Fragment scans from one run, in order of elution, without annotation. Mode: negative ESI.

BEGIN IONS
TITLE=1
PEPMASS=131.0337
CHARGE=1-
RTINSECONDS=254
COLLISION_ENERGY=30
52.0351 88
84.8551 92
88.1730 100
95.9699 84
105.1527 86
END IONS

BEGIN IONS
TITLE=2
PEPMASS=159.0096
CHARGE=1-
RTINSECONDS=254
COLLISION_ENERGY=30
56.0478 2
57.0329 3
71.0123 3
71.9628 2
78.9574 2
91.1289 2
97.0281 3
100.0070 9
101.0036 22
114.9874 4
130.9826 10
159.0103 100
END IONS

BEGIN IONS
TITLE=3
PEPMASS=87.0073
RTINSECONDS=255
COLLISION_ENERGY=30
65.9347 43
68.6450 43
71.0458 100
73.2460 40
END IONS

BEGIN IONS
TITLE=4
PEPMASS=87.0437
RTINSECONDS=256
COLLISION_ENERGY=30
53.9705 13
66.1648 13
71.7191 13
87.0437 100
END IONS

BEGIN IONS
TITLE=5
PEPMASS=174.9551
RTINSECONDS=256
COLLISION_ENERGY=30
72.9916 4
100.0068 21
101.0036 50
118.9648 11
131.0137 8
145.0287 12
146.0258 25
146.9594 100
END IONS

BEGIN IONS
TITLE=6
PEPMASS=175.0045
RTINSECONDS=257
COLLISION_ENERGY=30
75.0074 6
100.0070 23
101.0037 40
118.9650 10
131.0137 6
145.0287 12
146.0261 23
146.9595 100
END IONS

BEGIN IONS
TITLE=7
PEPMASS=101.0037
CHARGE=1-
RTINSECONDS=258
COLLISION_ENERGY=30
57.0333 10
72.0799 13
84.9397 8
101.0034 100
END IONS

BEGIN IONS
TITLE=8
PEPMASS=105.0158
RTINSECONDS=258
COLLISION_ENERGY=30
52.1414 19
55.5728 21
59.0120 25
59.6370 22
64.1005 21
72.9916 49
80.4167 23
105.0179 100
END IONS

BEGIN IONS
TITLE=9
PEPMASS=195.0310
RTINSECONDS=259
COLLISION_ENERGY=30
61.0087 5
89.0034 12
116.9993 5
130.9910 14
160.8403 100
190.9990 6
193.0147 7
END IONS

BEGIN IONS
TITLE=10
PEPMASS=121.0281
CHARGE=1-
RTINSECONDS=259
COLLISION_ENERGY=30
50.9667 4
51.5863 4
51.8066 4
53.5782 4
57.8313 4
63.7814 4
71.6914 8
72.6797 5
73.2407 4
87.3843 5
102.3092 5
110.2141 5
111.6817 5
121.0282 100
END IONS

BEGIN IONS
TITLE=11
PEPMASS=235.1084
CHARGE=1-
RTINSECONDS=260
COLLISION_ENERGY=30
58.9931 10
88.0389 97
99.0548 28
102.0036 5
102.9998 34
191.0141 5
217.9975 5
235.1083 100
END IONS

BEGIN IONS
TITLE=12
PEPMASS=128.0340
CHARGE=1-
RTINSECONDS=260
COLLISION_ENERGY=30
54.0025 38
89.3276 45
106.8231 36
119.6682 37
128.0344 100
END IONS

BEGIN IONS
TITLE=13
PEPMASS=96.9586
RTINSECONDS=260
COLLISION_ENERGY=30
78.9574 86
96.9584 100
END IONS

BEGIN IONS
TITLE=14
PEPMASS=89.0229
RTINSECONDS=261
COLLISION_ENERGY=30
60.9915 1
71.0123 2
87.0075 2
89.0233 100
END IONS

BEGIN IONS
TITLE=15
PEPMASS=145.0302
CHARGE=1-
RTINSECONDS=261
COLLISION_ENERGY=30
72.9532 7
80.9039 7
87.0244 21
101.0036 20
130.1616 7
145.0301 100
END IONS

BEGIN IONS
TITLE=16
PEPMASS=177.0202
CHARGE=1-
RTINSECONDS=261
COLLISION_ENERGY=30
78.9574 50
92.9947 4
100.0077 14
101.0035 100
113.0008 5
131.0131 6
141.8673 6
146.0257 23
158.9246 21
175.0038 20
END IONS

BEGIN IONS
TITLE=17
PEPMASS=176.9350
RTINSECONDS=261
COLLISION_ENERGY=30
78.9574 42
100.0079 14
101.0036 100
113.0008 4
131.0139 7
141.8673 6
146.0258 27
158.9248 18
175.0040 17
176.9349 21
END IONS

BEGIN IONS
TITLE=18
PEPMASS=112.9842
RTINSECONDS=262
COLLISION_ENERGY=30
68.9943 100
112.9837 4
END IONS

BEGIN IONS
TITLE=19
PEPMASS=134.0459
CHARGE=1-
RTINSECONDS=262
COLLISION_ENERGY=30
96.1127 10
103.0781 8
107.0350 18
134.0466 100
END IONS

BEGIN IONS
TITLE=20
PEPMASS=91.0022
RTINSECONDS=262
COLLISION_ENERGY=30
61.1146 100
END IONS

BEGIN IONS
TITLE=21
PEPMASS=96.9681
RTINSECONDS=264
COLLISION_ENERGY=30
78.9574 100
79.9557 5
END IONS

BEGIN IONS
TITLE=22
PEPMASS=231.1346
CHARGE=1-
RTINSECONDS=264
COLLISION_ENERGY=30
73.0391 4
130.0856 34
143.1174 13
187.1087 100
187.8709 5
188.1107 5
231.1352 12
END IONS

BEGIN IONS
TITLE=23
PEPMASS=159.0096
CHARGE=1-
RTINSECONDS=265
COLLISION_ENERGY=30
71.9645 3
72.9916 3
97.0644 6
100.0077 9
101.0037 20
102.9878 4
114.9874 5
121.0496 2
130.9827 11
151.9530 2
159.0103 100
END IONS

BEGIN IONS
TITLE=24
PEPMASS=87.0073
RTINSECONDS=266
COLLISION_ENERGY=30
50.4621 39
52.9547 34
56.0279 38
83.1788 35
87.0075 100
END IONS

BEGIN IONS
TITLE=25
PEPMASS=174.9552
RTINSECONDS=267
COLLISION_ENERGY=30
72.9916 5
75.0074 4
100.0070 21
101.0037 40
118.9650 8
131.0137 6
145.0284 12
146.0259 20
146.9595 100
END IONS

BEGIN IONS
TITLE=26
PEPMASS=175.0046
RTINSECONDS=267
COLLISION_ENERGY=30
75.0074 5
100.0069 18
101.0038 41
118.9650 7
131.0137 6
145.0287 14
146.0260 26
146.9594 100
END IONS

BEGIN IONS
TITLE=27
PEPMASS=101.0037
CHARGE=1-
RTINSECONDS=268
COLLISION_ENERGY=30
54.0251 9
72.1903 15
76.0421 9
101.0036 100
END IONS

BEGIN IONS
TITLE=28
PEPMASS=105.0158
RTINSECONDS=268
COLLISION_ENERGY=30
72.0770 42
72.9916 59
79.0193 33
105.0179 100
END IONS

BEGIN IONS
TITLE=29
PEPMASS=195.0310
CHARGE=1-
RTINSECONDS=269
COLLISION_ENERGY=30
61.0087 6
89.0035 13
116.9981 5
130.9908 12
160.8404 100
190.9990 5
193.0153 4
195.0301 4
END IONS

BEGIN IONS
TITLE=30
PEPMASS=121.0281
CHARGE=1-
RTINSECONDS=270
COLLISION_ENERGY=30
67.4561 5
71.6937 8
76.2419 5
83.8426 4
85.7428 5
93.9280 4
121.0280 100
END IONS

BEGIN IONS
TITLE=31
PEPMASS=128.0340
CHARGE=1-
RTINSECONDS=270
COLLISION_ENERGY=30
54.7694 35
56.3330 35
59.6641 33
62.3965 34
71.5517 58
81.0234 30
92.2935 31
118.4471 37
128.0344 100
END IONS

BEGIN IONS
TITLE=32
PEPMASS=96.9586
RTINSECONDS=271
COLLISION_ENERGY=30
78.9574 73
79.9557 5
96.9584 100
END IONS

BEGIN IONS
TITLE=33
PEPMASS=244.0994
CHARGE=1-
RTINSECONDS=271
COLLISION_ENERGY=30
71.0123 3
130.0856 6
171.0812 8
172.0767 49
173.0809 2
200.1080 4
226.0896 11
244.0980 100
END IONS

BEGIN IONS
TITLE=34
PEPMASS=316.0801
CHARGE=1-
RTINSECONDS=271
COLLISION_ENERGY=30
78.9575 13
88.0388 23
96.9683 100
146.0811 5
218.1043 43
226.0894 17
END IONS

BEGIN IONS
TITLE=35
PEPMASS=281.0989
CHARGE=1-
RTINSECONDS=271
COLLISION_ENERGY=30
61.9867 100
218.1013 5
244.0981 15
245.1031 6
END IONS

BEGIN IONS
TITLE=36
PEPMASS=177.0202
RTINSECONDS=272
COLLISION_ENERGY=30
78.9574 46
92.9938 5
100.0079 13
101.0036 100
113.0008 5
131.0152 7
146.0257 17
158.9249 13
175.0042 16
END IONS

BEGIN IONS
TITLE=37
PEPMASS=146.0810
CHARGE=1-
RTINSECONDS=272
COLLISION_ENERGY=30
69.8861 100
76.0326 27
87.0075 35
101.0036 53
END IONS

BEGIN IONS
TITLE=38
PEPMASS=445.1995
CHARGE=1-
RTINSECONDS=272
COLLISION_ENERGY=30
88.0388 23
146.0808 4
218.1044 36
225.0930 16
226.0894 100
227.0916 5
END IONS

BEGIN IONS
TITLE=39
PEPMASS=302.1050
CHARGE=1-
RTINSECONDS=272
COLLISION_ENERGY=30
75.0074 32
82.9526 5
88.0389 7
199.9876 7
218.1041 6
225.0929 16
226.0892 100
227.0914 5
END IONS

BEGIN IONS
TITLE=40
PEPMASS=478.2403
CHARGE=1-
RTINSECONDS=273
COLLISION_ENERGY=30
128.0344 15
130.0861 76
241.1189 85
259.1296 100
END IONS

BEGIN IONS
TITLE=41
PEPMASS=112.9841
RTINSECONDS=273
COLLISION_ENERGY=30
68.9943 100
70.0966 6
112.9837 6
END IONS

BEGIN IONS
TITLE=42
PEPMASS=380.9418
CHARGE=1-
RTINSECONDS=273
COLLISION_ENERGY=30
120.9006 7
162.8378 10
271.0135 100
272.0192 13
306.9898 85
307.9925 13
308.9886 38
END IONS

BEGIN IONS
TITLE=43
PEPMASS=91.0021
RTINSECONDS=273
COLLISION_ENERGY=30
70.1044 100
85.2084 20
END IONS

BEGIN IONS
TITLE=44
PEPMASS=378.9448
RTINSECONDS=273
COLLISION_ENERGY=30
120.9007 9
160.8397 9
204.9241 5
269.0188 6
271.0135 88
272.0193 5
306.9898 100
307.9981 8
END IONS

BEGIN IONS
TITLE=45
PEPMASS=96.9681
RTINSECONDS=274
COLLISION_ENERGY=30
78.9574 100
79.9557 6
END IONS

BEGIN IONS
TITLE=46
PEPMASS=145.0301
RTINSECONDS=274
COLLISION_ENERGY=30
87.0244 23
101.0036 23
142.9067 10
145.0301 100
END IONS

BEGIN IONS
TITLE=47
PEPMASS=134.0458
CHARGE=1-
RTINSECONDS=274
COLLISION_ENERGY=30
52.6580 7
107.0350 14
134.0466 100
END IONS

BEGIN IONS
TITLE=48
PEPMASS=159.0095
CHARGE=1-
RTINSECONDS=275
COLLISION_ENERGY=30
57.0329 5
97.0644 8
100.0078 9
101.0034 26
114.9874 3
130.9826 20
159.0103 100
END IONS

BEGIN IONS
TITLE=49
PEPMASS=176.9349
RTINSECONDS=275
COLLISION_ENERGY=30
78.9575 44
92.9947 4
100.0078 15
101.0037 100
113.0008 5
131.0143 7
146.0259 21
158.9247 17
175.0037 18
176.9347 20
END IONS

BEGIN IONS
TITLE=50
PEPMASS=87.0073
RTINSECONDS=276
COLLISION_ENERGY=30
74.1558 27
87.0075 100
END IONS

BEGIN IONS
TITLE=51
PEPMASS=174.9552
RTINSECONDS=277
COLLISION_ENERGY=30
100.0078 16
101.0036 33
118.9645 8
131.0137 5
145.0285 6
146.0258 13
146.9593 100
END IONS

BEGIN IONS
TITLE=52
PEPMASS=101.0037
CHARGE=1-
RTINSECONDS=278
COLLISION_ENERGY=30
50.5152 8
57.0329 8
72.1926 9
82.4781 8
88.5456 8
101.0035 100
END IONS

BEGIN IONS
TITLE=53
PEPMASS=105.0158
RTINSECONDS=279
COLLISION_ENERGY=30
65.9357 28
72.0752 41
72.9916 29
105.0179 100
END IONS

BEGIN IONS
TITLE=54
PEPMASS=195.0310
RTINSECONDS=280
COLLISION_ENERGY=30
61.0087 6
89.0034 18
116.9982 7
130.9910 18
160.8403 100
190.9990 7
193.0153 5
END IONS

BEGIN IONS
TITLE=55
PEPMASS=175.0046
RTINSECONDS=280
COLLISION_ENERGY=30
100.0075 21
101.0035 30
118.9645 8
131.0151 6
145.0298 9
146.0258 20
146.9608 100
END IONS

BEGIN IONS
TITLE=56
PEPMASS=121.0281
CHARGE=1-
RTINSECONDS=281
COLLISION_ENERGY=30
55.0434 5
70.7248 14
78.1681 4
121.0280 100
END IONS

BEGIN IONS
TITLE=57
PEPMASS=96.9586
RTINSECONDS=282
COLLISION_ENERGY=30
78.9574 81
79.9557 4
96.9584 100
END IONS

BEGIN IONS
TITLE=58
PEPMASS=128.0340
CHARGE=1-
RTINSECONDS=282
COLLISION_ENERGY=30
51.6014 53
72.9514 80
77.8583 53
81.3301 50
99.3273 52
128.0344 100
END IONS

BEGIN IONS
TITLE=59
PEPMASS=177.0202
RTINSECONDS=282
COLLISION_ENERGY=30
78.9573 47
92.9947 6
100.0076 13
101.0035 100
113.0004 7
131.0151 10
141.8674 8
146.0258 17
158.9247 23
175.0037 22
END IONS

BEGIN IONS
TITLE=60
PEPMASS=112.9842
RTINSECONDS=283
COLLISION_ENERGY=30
68.9942 100
112.9848 6
END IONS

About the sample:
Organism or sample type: Homo sapiens
MS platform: Agilent 6545 QTOF
Study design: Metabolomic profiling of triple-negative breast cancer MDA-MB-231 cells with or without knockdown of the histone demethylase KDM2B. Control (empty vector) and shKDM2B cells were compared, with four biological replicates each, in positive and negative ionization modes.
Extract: 80% methanol
Genotype: control (empty vector)
Material: breast cancer cells
Strain: MDA-MB-231
Sample: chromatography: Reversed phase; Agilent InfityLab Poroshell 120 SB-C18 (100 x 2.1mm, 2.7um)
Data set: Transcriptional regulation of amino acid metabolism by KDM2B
